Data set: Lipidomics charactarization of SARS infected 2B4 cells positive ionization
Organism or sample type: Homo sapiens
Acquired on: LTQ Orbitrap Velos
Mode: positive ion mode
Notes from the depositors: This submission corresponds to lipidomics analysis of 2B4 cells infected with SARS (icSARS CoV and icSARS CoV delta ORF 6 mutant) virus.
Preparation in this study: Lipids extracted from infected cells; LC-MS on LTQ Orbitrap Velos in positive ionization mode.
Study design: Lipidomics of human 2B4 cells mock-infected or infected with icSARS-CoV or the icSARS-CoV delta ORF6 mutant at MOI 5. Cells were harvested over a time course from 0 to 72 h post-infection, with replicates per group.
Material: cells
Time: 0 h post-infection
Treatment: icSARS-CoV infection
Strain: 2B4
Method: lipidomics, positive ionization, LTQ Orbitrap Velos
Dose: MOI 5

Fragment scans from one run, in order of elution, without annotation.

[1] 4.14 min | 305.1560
<mz>137.071 145.813 177.176 181.102 193.024 197.144 201.166 214.983 216.136 233.220 243.161 245.007 257.317 259.247 261.166 269.143 274.939 287.140 288.213</mz>
<intensity>0.05 0.03 0.05 0.10 0.09 0.04 0.04 0.04 0.04 0.05 0.05 0.09 0.04 0.13 0.06 0.13 0.05 1.00 0.26</intensity>

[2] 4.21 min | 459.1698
<mz>133.090 177.113 221.154 265.226 340.965 353.225 371.241 387.190 397.219 399.179 403.405 415.193 423.341 424.251 429.195 431.209 441.232 442.199 443.067 449.994 450.971 453.204</mz>
<intensity>0.23 0.16 0.06 0.10 0.06 0.07 0.17 0.05 0.09 0.12 0.12 0.21 0.09 0.07 0.13 0.05 0.48 1.00 0.05 0.21 0.50 0.08</intensity>

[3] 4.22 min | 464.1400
<mz>166.990 175.117 181.187 193.086 199.905 212.226 239.949 282.973 344.902 404.939 406.916 446.129</mz>
<intensity>0.09 0.11 0.09 0.09 0.10 0.10 0.12 0.10 0.10 1.00 0.14 0.09</intensity>

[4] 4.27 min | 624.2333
<mz>123.036 145.122 149.044 167.055 221.083 223.971 225.042 227.021 239.094 246.057 281.050 295.101 299.060 313.112 355.071 359.028 369.121 398.391 442.147 503.077 581.766 597.979</mz>
<intensity>0.03 0.03 0.39 0.12 1.00 0.03 0.80 0.08 0.53 0.03 0.20 0.37 0.29 0.04 0.05 0.05 0.10 0.04 0.04 0.06 0.03 0.03</intensity>

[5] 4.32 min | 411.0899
<mz>169.167 265.222 274.848 279.225 294.333 330.073 350.428 351.160 365.432 366.236 367.141 369.078 369.712 375.129 376.174 381.165 382.980 388.918 393.158 394.176 401.760 402.681</mz>
<intensity>0.05 0.08 0.61 0.07 0.04 0.05 0.04 0.13 0.05 0.08 0.08 0.30 0.06 0.08 0.10 0.06 0.04 0.10 1.00 0.38 0.11 0.11</intensity>

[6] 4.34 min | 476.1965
<mz>107.086 131.069 133.085 147.995 149.044 158.996 167.055 177.111 213.842 221.083 225.042 238.049 239.094 281.049 295.101 299.061 313.113 314.374 331.691 355.062 369.117</mz>
<intensity>0.05 0.07 1.00 0.05 0.63 0.04 0.16 0.22 0.07 0.73 0.66 0.38 0.43 0.29 0.32 0.38 0.07 0.06 0.06 0.07 0.15</intensity>

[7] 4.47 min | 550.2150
<mz>126.901 141.815 149.044 167.054 221.083 225.042 239.094 281.050 286.201 293.319 295.101 299.061 323.655 355.064 369.120</mz>
<intensity>0.04 0.04 0.30 0.10 1.00 0.42 0.48 0.18 0.04 0.05 0.23 0.31 0.05 0.07 0.11</intensity>

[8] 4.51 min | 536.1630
<mz>149.044 167.055 221.083 223.063 239.093 281.050 299.060 341.016 344.975 359.027 415.034 520.915</mz>
<intensity>0.43 0.13 0.10 0.09 0.05 0.60 1.00 0.08 0.25 0.16 0.35 0.04</intensity>

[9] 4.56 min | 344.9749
<mz>315.069 326.308 327.118 328.194 329.026</mz>
<intensity>0.06 0.20 1.00 0.43 0.19</intensity>

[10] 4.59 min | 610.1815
<mz>91.057 149.044 167.055 221.083 239.094 281.050 285.008 299.060 344.975 355.068 400.983 415.034 418.993</mz>
<intensity>0.04 0.13 0.04 0.27 0.15 0.13 0.38 0.22 0.07 1.00 0.10 0.08 0.08</intensity>

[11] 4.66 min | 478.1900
<mz>369.101 370.176 371.084 445.198 448.293 460.093 461.138 461.978</mz>
<intensity>0.04 0.03 0.22 0.06 0.06 0.21 1.00 0.04</intensity>

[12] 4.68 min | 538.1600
<mz>149.044 150.043 151.041 167.055 221.083 223.064 281.050 282.050 283.047 299.060 300.061 301.057 343.015 344.974 345.975 346.972 361.024 416.035 417.032 460.949 521.916 522.913</mz>
<intensity>0.70 0.09 0.18 0.20 0.14 0.10 0.50 0.26 0.58 0.88 0.46 1.00 0.10 0.11 0.09 0.33 0.22 0.10 0.65 0.12 0.21 0.18</intensity>

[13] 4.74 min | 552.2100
<mz>221.071 222.012 223.035 295.100 297.191 369.047 370.091 371.073 445.009 519.138 534.381 535.152 535.884 543.615</mz>
<intensity>0.19 0.07 0.14 0.07 0.12 0.10 0.07 0.18 0.24 0.05 0.23 1.00 0.05 0.03</intensity>

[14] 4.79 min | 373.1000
<mz>355.144 356.154 357.036</mz>
<intensity>0.14 0.15 1.00</intensity>

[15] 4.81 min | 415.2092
<mz>119.001 127.082 133.044 177.036 221.067 227.134 247.068 265.191 277.155 279.073 280.091 295.118 300.947 327.040 371.263 380.106 384.981 387.191 397.140 398.138 398.866 406.457</mz>
<intensity>1.00 0.09 0.11 0.05 0.04 0.05 0.04 0.04 0.05 0.07 0.10 0.26 0.06 0.12 0.10 0.04 0.04 0.05 0.46 0.30 0.06 0.21</intensity>

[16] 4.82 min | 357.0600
<mz>91.057 108.044 270.973 285.008 286.008 287.005 341.035 357.065</mz>
<intensity>0.17 0.12 0.08 0.26 0.14 1.00 0.03 0.85</intensity>

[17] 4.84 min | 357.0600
<mz>115.062 227.255 245.124 267.148 267.945 268.948 283.246 285.094 287.093 295.129 297.217 311.137 313.108 321.260 322.369 326.922 329.218 339.126 340.206 341.100 347.760 348.849</mz>
<intensity>0.08 0.06 0.12 0.14 0.08 0.48 0.05 0.06 0.06 0.05 0.06 0.08 0.11 0.08 0.04 0.08 0.09 1.00 0.30 0.08 0.18 0.08</intensity>

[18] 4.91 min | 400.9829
<mz>199.087 201.087 227.129 243.189 264.760 299.147 300.198 301.183 303.070 327.094 339.271 341.206 355.259 357.209 365.313 371.124 371.756 382.268 383.196 384.197 385.936 394.883</mz>
<intensity>0.06 0.05 0.07 0.04 0.04 0.25 0.31 0.09 0.07 0.10 0.07 0.07 0.10 0.11 0.07 0.30 0.04 0.13 1.00 0.27 0.34 0.05</intensity>

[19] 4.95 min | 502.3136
<mz>103.095 119.036 121.028 133.049 133.085 134.825 164.919 235.731 275.187 305.998 306.850 346.027 395.069 406.941 424.343 440.212 485.118</mz>
<intensity>0.12 0.13 0.44 0.20 1.00 0.11 0.22 0.13 0.11 0.12 0.24 0.12 0.14 0.32 0.19 0.13 0.20</intensity>

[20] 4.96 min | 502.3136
<mz>133.045 177.099 221.150 265.150 281.010 353.169 361.296 397.217 404.230 404.926 415.139 448.041 459.140 466.139 467.219 480.665 484.186 485.235 493.426 494.281 496.565 497.430</mz>
<intensity>0.07 0.11 0.08 0.07 0.06 0.09 0.14 0.15 0.05 0.24 0.05 0.05 0.05 0.17 0.10 0.06 0.65 1.00 0.10 0.09 0.07 0.05</intensity>

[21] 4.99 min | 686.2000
<mz>341.044 342.045 343.023 355.065 356.113 357.098 429.070 430.076 431.063 446.089 447.178 549.858 642.394 667.051 667.728 668.410 669.289 674.171</mz>
<intensity>0.11 0.04 0.12 0.15 0.07 0.20 0.46 0.26 1.00 0.07 0.07 0.03 0.06 0.04 0.03 0.23 0.08 0.04</intensity>

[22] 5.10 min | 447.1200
<mz>91.057 107.086 135.080 149.022 149.044 151.041 151.072 164.919 167.055 179.067 225.042 326.982 343.015 344.993 357.125 359.029 360.028 361.024 369.742 387.210 405.938 406.936</mz>
<intensity>0.22 0.10 0.27 0.10 0.64 0.20 0.14 0.28 0.20 0.21 0.13 0.29 0.46 0.15 0.10 0.17 0.11 1.00 0.30 0.10 0.17 0.12</intensity>

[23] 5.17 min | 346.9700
<mz>108.044 158.885 176.895 194.906 253.126 268.977 269.977 270.882 270.958 271.956 288.892 295.994 306.903 311.040 328.050 329.051</mz>
<intensity>0.08 0.08 0.26 0.05 0.19 0.07 0.25 0.23 0.03 0.10 0.33 0.03 0.06 0.20 0.10 1.00</intensity>

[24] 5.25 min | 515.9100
<mz>455.863 473.984 474.855 492.856 498.853</mz>
<intensity>0.11 0.06 1.00 0.15 0.07</intensity>

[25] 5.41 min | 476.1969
<mz>133.085 149.044 167.055 207.951 221.083 225.042 239.094 263.891 264.888 281.048 281.902 282.898 295.101 299.060 305.880 358.874 369.123 375.887 376.886 394.896 400.849 418.860</mz>
<intensity>0.14 0.41 0.14 0.17 0.45 0.42 0.24 0.23 0.38 0.11 0.19 0.55 0.21 0.30 0.14 0.23 0.11 0.23 1.00 0.16 0.40 0.24</intensity>

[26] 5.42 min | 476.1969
<mz>221.031 369.074 381.836 433.750 434.840 443.189 452.829 459.047 459.708</mz>
<intensity>0.04 0.19 0.05 0.04 0.27 0.05 0.06 1.00 0.04</intensity>

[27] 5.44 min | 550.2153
<mz>149.044 167.054 174.208 221.083 225.042 227.021 239.094 281.050 285.007 295.102 299.060 313.115 319.898 355.069 369.121 390.862 414.343 474.922 492.935</mz>
<intensity>0.45 0.17 0.03 1.00 0.58 0.05 0.59 0.24 0.05 0.25 0.39 0.04 0.04 0.07 0.13 0.05 0.03 0.06 0.08</intensity>

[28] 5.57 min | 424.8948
<mz>158.870 311.007 330.902 383.913 387.970 389.085 406.046 407.070 408.057</mz>
<intensity>1.00 0.05 0.07 0.07 0.04 0.04 0.11 0.23 0.05</intensity>

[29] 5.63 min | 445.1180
<mz>91.057 133.064 149.044 149.059 158.963 167.055 225.042 233.940 251.950 274.879 292.889 304.867 324.986 325.887 327.884 341.016 342.996 344.933 345.935 359.027 380.844 398.854</mz>
<intensity>0.07 0.08 0.36 0.05 0.70 0.13 0.12 0.08 0.10 0.05 0.04 0.18 0.10 0.04 0.10 0.44 0.05 0.05 0.11 1.00 0.09 0.61</intensity>

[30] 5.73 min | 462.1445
<mz>115.965 119.085 120.088 133.064 229.956 268.922 274.878 291.937 292.890 309.947 344.889 359.028 362.908 367.917 368.863 380.918 385.925 386.877 402.961 404.942 420.972 444.024</mz>
<intensity>0.12 0.41 0.20 0.09 0.14 0.16 0.18 0.80 0.28 0.31 0.09 0.11 0.76 0.21 0.13 0.18 0.24 0.47 1.00 0.41 0.28 0.83</intensity>
